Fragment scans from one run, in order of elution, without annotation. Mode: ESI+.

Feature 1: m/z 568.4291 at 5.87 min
568.4243 / 100; 476.3621 / 49; 566.4055 / 47; 565.5630 / 37; 282.2765 / 31; 477.3626 / 29; 147.1151 / 28; 565.4402 / 28; 209.1336 / 26; 323.2329 / 25; 265.1949 / 24; 281.2932 / 23; 283.2812 / 22; 272.1723 / 21; 121.1021 / 20; 322.2456 / 20; 189.1282 / 19; 511.3386 / 19

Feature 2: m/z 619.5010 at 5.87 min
617.4752 / 100; 339.2490 / 20; 337.2327 / 18; 616.4752 / 11; 540.0094 / 11; 477.9874 / 7; 393.9685 / 7; 340.2477 / 6; 413.9781 / 6; 338.2406 / 5; 558.0142 / 4; 475.9948 / 4; 269.9330 / 4; 351.9719 / 3; 353.9552 / 3; 415.9766 / 3; 287.9436 / 3; 455.9727 / 3

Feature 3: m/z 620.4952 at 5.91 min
617.4758 / 100; 620.4970 / 91; 339.2500 / 67; 618.4809 / 53; 540.0062 / 17; 477.9919 / 14; 337.2353 / 13; 340.2552 / 9; 393.9711 / 6; 338.2376 / 4; 618.3641 / 4; 558.0208 / 3; 351.9593 / 3; 541.0196 / 3; 617.3982 / 3; 320.2195 / 3; 341.2520 / 3; 458.9714 / 3

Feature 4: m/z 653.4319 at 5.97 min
391.1982 / 100; 653.4259 / 34; 373.1897 / 29; 393.1917 / 27; 371.1722 / 17; 394.1941 / 11; 375.1829 / 11; 299.2610 / 10; 392.2038 / 9; 651.4261 / 8; 389.1603 / 7; 139.1456 / 6; 621.4454 / 6; 651.3521 / 6; 221.2346 / 6; 172.9860 / 5; 386.7515 / 5; 231.0490 / 5

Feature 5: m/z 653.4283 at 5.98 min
391.1967 / 100; 393.1936 / 42; 392.2008 / 25; 653.4221 / 25; 373.1874 / 15; 371.1717 / 15; 375.1815 / 10; 389.1849 / 9; 619.4327 / 9; 170.9946 / 9; 374.1812 / 8; 230.0426 / 8; 566.3942 / 7; 201.0417 / 6; 388.1960 / 6; 372.1748 / 6; 140.0700 / 5; 299.2582 / 5

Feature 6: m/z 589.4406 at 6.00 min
589.4454 / 100; 587.5452 / 29; 337.2263 / 7; 587.3720 / 5; 587.4167 / 5; 586.5715 / 4; 192.1338 / 4; 529.4735 / 4; 140.9010 / 4; 279.2266 / 4; 493.9572 / 4; 587.4717 / 4; 215.1883 / 4; 308.2671 / 3; 396.3456 / 3; 527.4523 / 3; 457.3714 / 3; 311.2270 / 3

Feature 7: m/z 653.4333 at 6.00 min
391.1958 / 100; 393.1921 / 42; 373.1866 / 40; 375.1749 / 27; 389.1784 / 24; 392.2026 / 17; 130.9642 / 16; 200.9967 / 15; 297.0942 / 14; 374.2130 / 14; 371.1705 / 14; 376.1872 / 13; 619.4402 / 12; 577.1802 / 11; 579.5308 / 11; 325.1709 / 11; 456.3616 / 10; 651.3376 / 10

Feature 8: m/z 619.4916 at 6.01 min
619.4916 / 100; 339.2495 / 20; 617.4752 / 12; 340.2510 / 5; 337.2330 / 3; 540.0018 / 3; 616.4650 / 2; 341.2563 / 1; 341.2107 / 1; 342.2074 / 1; 558.0146 / 1; 475.9871 / 1; 393.9684 / 1; 338.2372 / 1; 477.9931 / 1; 617.3853 / 1; 455.9834 / 1; 331.9513 / 1

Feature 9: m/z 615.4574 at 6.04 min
615.4584 / 100; 339.2480 / 73; 337.2326 / 54; 335.2177 / 15; 317.2110 / 14; 613.4384 / 12; 340.2528 / 11; 279.2305 / 9; 279.0861 / 8; 613.3333 / 8; 122.9380 / 7; 182.9986 / 7; 559.4625 / 7; 559.5283 / 6; 352.9027 / 6; 192.0767 / 6; 612.3094 / 6; 323.7646 / 6

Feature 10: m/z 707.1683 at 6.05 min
707.1710 / 100; 300.0592 / 5; 371.1028 / 4; 373.0922 / 4; 281.0594 / 4; 447.1199 / 4; 431.0913 / 4; 223.0647 / 3; 357.0629 / 3; 283.0487 / 3; 446.1227 / 3; 343.0173 / 3; 374.1003 / 3; 297.0788 / 3; 298.0957 / 2; 300.9798 / 2; 241.1009 / 2; 703.4083 / 2

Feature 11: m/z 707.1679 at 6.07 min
707.1700 / 100; 223.0633 / 4; 355.0755 / 4; 447.1196 / 4; 371.1004 / 4; 373.0940 / 3; 431.0888 / 3; 372.1025 / 3; 149.0416 / 2; 359.0214 / 2; 357.0585 / 2; 703.5648 / 2; 287.0051 / 2; 301.0553 / 2; 429.0934 / 2; 299.0578 / 2; 445.1297 / 2; 704.3277 / 2

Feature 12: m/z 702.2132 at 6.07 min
355.0692 / 100; 371.1030 / 76; 372.1011 / 43; 281.0513 / 38; 446.1200 / 31; 356.0730 / 31; 663.4577 / 29; 297.0857 / 27; 341.0294 / 25; 429.0853 / 24; 445.1246 / 24; 223.0615 / 19; 359.0283 / 19; 184.0728 / 18; 373.1022 / 18; 266.9980 / 16; 298.0790 / 16; 361.0193 / 12

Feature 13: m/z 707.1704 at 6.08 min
707.1720 / 100; 357.0752 / 13; 705.5139 / 12; 223.0616 / 11; 447.1228 / 10; 184.0756 / 9; 673.3694 / 9; 372.1012 / 8; 647.4618 / 8; 371.0985 / 7; 373.0928 / 7; 446.1164 / 7; 550.2969 / 7; 365.1190 / 7; 261.1417 / 7; 356.0788 / 7; 219.1675 / 6; 267.0042 / 6

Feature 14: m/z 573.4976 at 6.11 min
573.4931 / 100; 571.4304 / 37; 559.4709 / 31; 375.2998 / 20; 571.3610 / 16; 458.3619 / 15; 175.1567 / 14; 175.1321 / 13; 536.4783 / 13; 403.3680 / 12; 171.1173 / 12; 449.3608 / 11; 243.0379 / 11; 523.4715 / 11; 115.9634 / 10; 366.9341 / 10; 557.4658 / 10; 165.1607 / 10

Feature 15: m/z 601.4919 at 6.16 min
599.4657 / 100; 436.3158 / 14; 299.2628 / 12; 121.0580 / 11; 149.1307 / 11; 598.7505 / 11; 168.1474 / 11; 196.8659 / 11; 567.4127 / 11; 581.4397 / 11; 537.6517 / 10; 198.8621 / 10; 229.0003 / 10; 219.1745 / 9; 302.2104 / 9; 221.2263 / 9; 281.2434 / 9; 313.3876 / 9

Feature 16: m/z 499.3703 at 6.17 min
499.3720 / 100; 442.8028 / 16; 440.8728 / 15; 497.2506 / 13; 257.1322 / 12; 399.7996 / 12; 107.9681 / 12; 284.8095 / 11; 286.8161 / 10; 253.2610 / 9; 303.9465 / 8; 205.1057 / 8; 381.2961 / 8; 298.8059 / 8; 224.1302 / 7; 361.0175 / 7; 383.0038 / 7; 239.1015 / 6

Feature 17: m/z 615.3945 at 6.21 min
339.2453 / 100; 337.2373 / 92; 613.4402 / 66; 559.5066 / 45; 335.2225 / 36; 319.2324 / 35; 107.9659 / 34; 337.1612 / 33; 341.2007 / 30; 615.4028 / 29; 339.2077 / 28; 333.1870 / 25; 613.3792 / 25; 255.8938 / 24; 611.9096 / 23; 172.9907 / 23; 361.2168 / 22; 554.4609 / 21

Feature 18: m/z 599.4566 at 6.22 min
599.4628 / 100; 457.3253 / 55; 281.2539 / 30; 597.4542 / 28; 596.3792 / 26; 299.2518 / 26; 279.2249 / 23; 319.2194 / 23; 515.4886 / 17; 451.2993 / 16; 153.0934 / 15; 458.3368 / 14; 261.2221 / 13; 292.8091 / 13; 471.3509 / 13; 596.4438 / 12; 207.1753 / 12; 262.2247 / 12

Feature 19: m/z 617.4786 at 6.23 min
617.4755 / 100; 615.5826 / 27; 339.2473 / 27; 337.1656 / 17; 279.2313 / 14; 615.4572 / 13; 319.2243 / 11; 337.2351 / 9; 540.0036 / 7; 340.2482 / 7; 343.2185 / 6; 559.5127 / 6; 227.9243 / 5; 341.2028 / 5; 339.1686 / 4; 477.9894 / 4; 324.1572 / 4; 593.7517 / 3

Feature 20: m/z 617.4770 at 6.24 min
617.4774 / 100; 615.5831 / 27; 339.2542 / 15; 337.1657 / 15; 615.4534 / 14; 337.2317 / 10; 340.1648 / 6; 540.0071 / 5; 615.3954 / 5; 343.2183 / 5; 477.9867 / 5; 339.1717 / 5; 344.2536 / 4; 247.9239 / 4; 558.0187 / 4; 250.9084 / 4; 455.9803 / 4; 279.2338 / 4

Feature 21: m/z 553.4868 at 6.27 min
550.6302 / 100; 551.6311 / 45; 489.4657 / 11; 517.4729 / 9; 282.2803 / 8; 141.1213 / 8; 536.5232 / 7; 521.2077 / 7; 407.8007 / 6; 501.4650 / 6; 447.1543 / 6; 551.5098 / 6; 301.2655 / 5; 471.3606 / 5; 189.1635 / 5; 372.9846 / 5; 535.4660 / 5; 296.3309 / 5

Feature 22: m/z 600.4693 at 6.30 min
301.2159 / 100; 299.2618 / 78; 321.2400 / 74; 387.2824 / 57; 317.1985 / 51; 133.0856 / 46; 598.4546 / 46; 342.7768 / 43; 254.2569 / 40; 315.1903 / 36; 324.1943 / 36; 596.6462 / 36; 275.2494 / 35; 226.1771 / 34; 325.2053 / 34; 452.3962 / 33; 502.4617 / 33; 477.0001 / 32

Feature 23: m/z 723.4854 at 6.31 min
685.4345 / 100; 686.4374 / 25; 663.4688 / 15; 664.4624 / 7; 607.3961 / 6; 383.1442 / 5; 608.3961 / 5; 687.4564 / 4; 551.3302 / 4; 552.3208 / 3; 384.1529 / 3; 721.3961 / 3; 216.9157 / 2; 665.4413 / 2; 495.2733 / 2; 315.1860 / 2; 703.4377 / 2; 721.4676 / 2

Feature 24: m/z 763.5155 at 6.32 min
101.0709 / 100; 646.4366 / 20; 647.5654 / 14; 645.4482 / 12; 97.1029 / 12; 129.9861 / 12; 553.3436 / 12; 649.4958 / 12; 559.5074 / 10; 102.0743 / 10; 763.5135 / 10; 567.4346 / 9; 571.1972 / 9; 571.6614 / 9; 603.6790 / 9; 621.4399 / 9; 704.4056 / 9; 293.1475 / 9

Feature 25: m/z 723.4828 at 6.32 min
685.4356 / 100; 686.4386 / 43; 607.3896 / 11; 663.4498 / 10; 664.4617 / 8; 687.4374 / 5; 552.3209 / 5; 439.2039 / 4; 551.3307 / 3; 685.3498 / 3; 665.4644 / 3; 609.3994 / 3; 496.2657 / 2; 603.4393 / 2; 241.2513 / 2; 383.1331 / 2; 495.2586 / 2; 364.1476 / 2

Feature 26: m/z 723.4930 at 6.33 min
685.4380 / 100; 686.4403 / 31; 663.4564 / 11; 607.3951 / 10; 687.4478 / 8; 664.4630 / 5; 439.1998 / 4; 495.2719 / 3; 551.3321 / 3; 603.4243 / 2; 552.3464 / 2; 685.9573 / 2; 217.0546 / 2; 552.3207 / 2; 609.4135 / 1; 608.3984 / 1; 663.5557 / 1; 665.4526 / 1

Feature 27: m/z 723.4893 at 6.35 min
685.4376 / 100; 686.4401 / 26; 663.4570 / 15; 607.3898 / 5; 664.4601 / 4; 687.4438 / 3; 551.3262 / 3; 439.2031 / 3; 552.3313 / 2; 665.4551 / 2; 496.2766 / 1; 703.4396 / 1; 721.5081 / 1

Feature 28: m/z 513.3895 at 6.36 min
513.3855 / 100; 469.3427 / 8; 229.0843 / 6; 83.0196 / 6; 80.9484 / 5; 208.8822 / 5; 349.3423 / 5; 472.9602 / 5; 251.1272 / 5; 475.4481 / 5; 334.7983 / 5; 396.1454 / 5; 313.3135 / 5; 268.1259 / 4; 468.9236 / 4; 511.3280 / 4; 257.8576 / 4; 359.3256 / 4

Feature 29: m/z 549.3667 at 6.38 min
513.3911 / 100; 547.4858 / 31; 120.0890 / 22; 515.4611 / 18; 505.4618 / 17; 190.9649 / 16; 248.8955 / 16; 514.3851 / 16; 188.9993 / 15; 462.3311 / 15; 495.3839 / 14; 220.8429 / 13; 354.3220 / 13; 328.9099 / 13; 80.9485 / 12; 251.1268 / 12; 371.3600 / 12; 481.3754 / 12

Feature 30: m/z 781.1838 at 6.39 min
781.1918 / 100; 372.0970 / 12; 184.0781 / 10; 429.0868 / 10; 355.0631 / 10; 630.6637 / 9; 722.5480 / 9; 356.0738 / 8; 321.9061 / 8; 663.4626 / 8; 200.1193 / 8; 308.2838 / 8; 505.7337 / 6; 357.0700 / 6; 417.0335 / 6; 484.2351 / 6; 554.7043 / 6; 612.9699 / 6

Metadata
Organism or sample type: Homo sapiens
MS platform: maXis
Dataset: DrugMetabolism
